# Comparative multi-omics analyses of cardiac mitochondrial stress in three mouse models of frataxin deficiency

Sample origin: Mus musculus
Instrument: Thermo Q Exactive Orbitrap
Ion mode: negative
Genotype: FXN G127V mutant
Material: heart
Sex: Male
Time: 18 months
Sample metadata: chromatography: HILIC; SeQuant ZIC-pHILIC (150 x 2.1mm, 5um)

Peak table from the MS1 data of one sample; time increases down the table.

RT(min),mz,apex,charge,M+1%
0.11,171.077,1.5e4,-,-
0.15,193.014,1.3e4,-,-
0.15,153.038,1.3e4,-,-
0.18,140.018,1.4e4,-,-
0.22,106.041,1.4e4,-,-
0.22,205.071,1.2e4,-,-
0.22,137.010,1.2e4,-,-
0.24,205.062,1.3e4,-,-
0.27,149.989,9.3e4,-,-
0.27,109.001,4.8e4,-,-
0.27,189.040,1.3e4,-,-
0.27,195.077,1.2e4,-,-
0.29,128.030,3.0e4,-,-
0.29,183.030,1.6e4,-,-
0.29,112.057,1.5e4,-,-
0.33,149.947,2.0e4,-,-
0.33,132.057,1.2e4,-,-
0.35,183.077,1.6e4,-,-
0.40,186.040,1.9e4,-,-
0.40,125.007,1.5e4,-,-
0.40,219.041,1.4e4,-,-
0.40,316.921,1.3e4,-,-
0.40,131.967,1.3e4,-,-
0.42,128.018,1.2e4,-,-
0.44,148.970,1.6e4,-,-
0.44,122.036,1.5e4,-,-
0.44,225.040,1.3e4,-,-
0.46,203.035,1.5e4,-,-
0.46,210.041,1.3e4,-,-
0.46,76.012,1.2e4,-,-
0.49,74.962,1.5e4,-,-
0.49,195.066,1.1e4,-,-
0.51,123.003,1.7e4,-,-
0.51,113.026,1.6e4,-,-
0.51,183.030,1.4e4,-,-
0.53,128.031,2.4e4,-,-
0.53,125.900,1.9e4,-,-
0.53,150.004,1.6e4,-,-
0.53,189.019,1.5e4,-,-
0.53,177.034,1.3e4,-,-
0.53,224.056,1.3e4,-,-
0.53,110.044,1.2e4,-,-
0.55,427.053,1.5e4,-,-
0.55,178.998,1.2e4,-,-
0.57,109.000,4.3e4,-,-
0.57,193.014,1.4e4,-,-
0.60,121.041,3.4e4,-,-
0.60,119.030,1.2e4,-,-
0.60,167.021,1.2e4,-,-
0.62,149.947,2.3e4,-,-
0.62,150.044,2.2e4,-,-
0.62,109.035,1.7e4,-,-
0.62,211.946,1.6e4,-,-
0.62,131.967,1.3e4,-,-
0.62,191.021,1.3e4,-,-
0.64,109.001,3.7e4,-,-
0.64,119.025,2.2e4,-,-
0.64,177.055,1.3e4,-,-
0.66,393.092,1.7e4,-,-
0.66,140.018,1.6e4,-,-
0.66,239.067,1.4e4,-,-
0.68,121.041,3.9e4,-,-
0.68,431.047,1.2e4,-,-
0.71,125.900,1.9e4,-,-
0.71,177.048,1.7e4,-,-
0.71,195.077,1.6e4,-,-
0.71,228.051,1.4e4,-,-
0.71,199.134,1.3e4,-,-
0.71,112.020,1.2e4,-,-
0.71,141.038,1.2e4,-,-
0.73,205.062,1.2e4,-,-
0.73,219.041,1.2e4,-,-
0.75,206.921,1.5e4,-,-
0.75,187.051,1.3e4,-,-
0.75,132.057,1.3e4,-,-
0.75,187.015,1.2e4,-,-
0.77,109.000,4.0e4,-,-
0.77,100.012,1.4e4,-,-
0.82,128.040,2.7e4,-,-
0.82,112.988,2.5e4,-,-
0.82,145.025,1.5e4,-,-
0.82,152.883,1.3e4,-,-
0.82,183.066,1.1e4,-,-
0.84,177.048,1.7e4,-,-
0.84,179.014,1.3e4,-,-
0.86,121.041,3.8e4,-,-
0.86,112.048,3.0e4,-,-
0.86,128.018,1.6e4,-,-
0.88,128.030,2.8e4,-,-
0.88,125.900,1.9e4,-,-
0.88,155.010,1.8e4,-,-
0.88,205.071,1.2e4,-,-
0.91,85.004,3.3e4,-,-
0.91,262.883,1.7e4,-,-
0.91,187.072,1.5e4,-,-
0.91,145.999,1.4e4,-,-
0.93,417.322,1.5e4,-,-
0.93,138.067,1.4e4,-,-
0.93,167.836,1.3e4,-,-
0.93,242.985,1.3e4,-,-
0.93,171.077,1.3e4,-,-
0.93,112.083,1.2e4,-,-
0.93,249.061,1.2e4,-,-
0.93,84.009,1.2e4,-,-
0.97,121.041,3.5e4,-,-
0.97,150.004,1.7e4,-,-
0.97,218.046,1.2e4,-,-
0.99,427.053,1.6e4,-,-
0.99,146.036,1.3e4,-,-
1.02,225.040,1.3e4,-,-
1.04,149.988,9.0e4,-,-
1.04,121.031,1.5e4,-,-
1.04,174.019,1.4e4,-,-
1.04,169.014,1.3e4,-,-
1.04,168.989,1.2e4,-,-
1.06,109.000,4.7e4,-,-
1.06,125.900,2.2e4,-,-
1.06,113.027,1.3e4,-,-
1.06,199.097,1.3e4,-,-
1.08,320.841,1.3e4,-,-
1.10,154.993,1.6e4,-,-
1.10,135.003,1.6e4,-,-
1.10,187.051,1.4e4,-,-
1.10,83.014,1.3e4,-,-
1.13,205.071,1.6e4,-,-
1.13,195.077,1.2e4,-,-
1.13,248.973,1.1e4,-,-
1.15,199.134,1.6e4,-,-
1.15,177.067,1.5e4,-,-
1.17,149.947,2.4e4,-,-
1.17,160.025,1.5e4,-,-
1.17,82.030,1.4e4,-,-
1.17,154.037,1.4e4,-,-
1.19,106.981,1.8e4,-,-
1.19,289.902,1.6e4,-,-
1.19,277.144,1.5e4,-,-
1.19,177.034,1.5e4,-,-
1.19,154.034,1.4e4,-,-
1.19,156.049,1.4e4,-,-
1.19,223.020,1.2e4,-,-
1.22,173.056,1.2e4,-,-
1.22,231.051,1.2e4,-,-
1.22,199.061,1.2e4,-,-
1.24,177.048,2.1e4,-,-
1.24,199.072,1.6e4,-,-
1.24,166.993,1.5e4,-,-
1.24,175.040,1.4e4,-,-
1.24,193.014,1.4e4,-,-
1.24,172.958,1.1e4,-,-
1.28,121.041,3.6e4,-,-
1.28,146.908,1.6e4,-,-
1.30,179.902,2.1e4,-,-
1.30,119.025,1.7e4,-,-
1.30,118.030,1.6e4,-,-
1.30,140.018,1.1e4,-,-
1.33,138.039,1.7e4,-,-
1.33,120.020,1.2e4,-,-
1.35,146.013,2.0e4,-,-
1.35,146.036,1.3e4,-,-
1.35,184.025,1.2e4,-,-
1.37,232.046,1.6e4,-,-
1.37,237.861,1.4e4,-,-
1.37,106.041,1.4e4,-,-
1.37,427.053,1.3e4,-,-
1.37,181.014,1.3e4,-,-
1.39,121.041,3.5e4,-,-
1.39,112.023,2.5e4,-,-
1.39,119.025,1.6e4,-,-
1.39,228.051,1.4e4,-,-
1.39,166.993,1.2e4,-,-
1.41,149.988,9.3e4,-,-
1.41,109.000,4.6e4,-,-
1.41,110.001,4.1e4,-,-
1.41,112.048,2.9e4,-,-
1.41,128.030,2.6e4,-,-
1.41,151.008,1.7e4,-,-
1.41,194.988,1.4e4,-,-
1.41,119.030,1.4e4,-,-
1.41,193.025,1.2e4,-,-
1.44,223.020,1.6e4,-,-
1.44,107.008,1.3e4,-,-
1.46,177.048,1.8e4,-,-
1.46,152.883,1.5e4,-,-
1.46,117.075,1.4e4,-,-
1.46,119.039,1.2e4,-,-
1.46,224.056,1.2e4,-,-
1.48,119.025,1.8e4,-,-
1.50,159.102,1.5e4,-,-
1.50,431.047,1.2e4,-,-
1.53,135.003,1.3e4,-,-
1.53,175.040,1.3e4,-,-
1.53,201.077,1.2e4,-,-
1.57,163.025,2.9e4,-,-
1.57,150.886,1.5e4,-,-
1.57,231.087,1.2e4,-,-
1.57,189.019,1.1e4,-,-
1.61,125.900,1.9e4,-,-
1.61,156.965,1.4e4,-,-
1.66,104.043,1.2e4,-,-
1.68,156.049,1.2e4,-,-
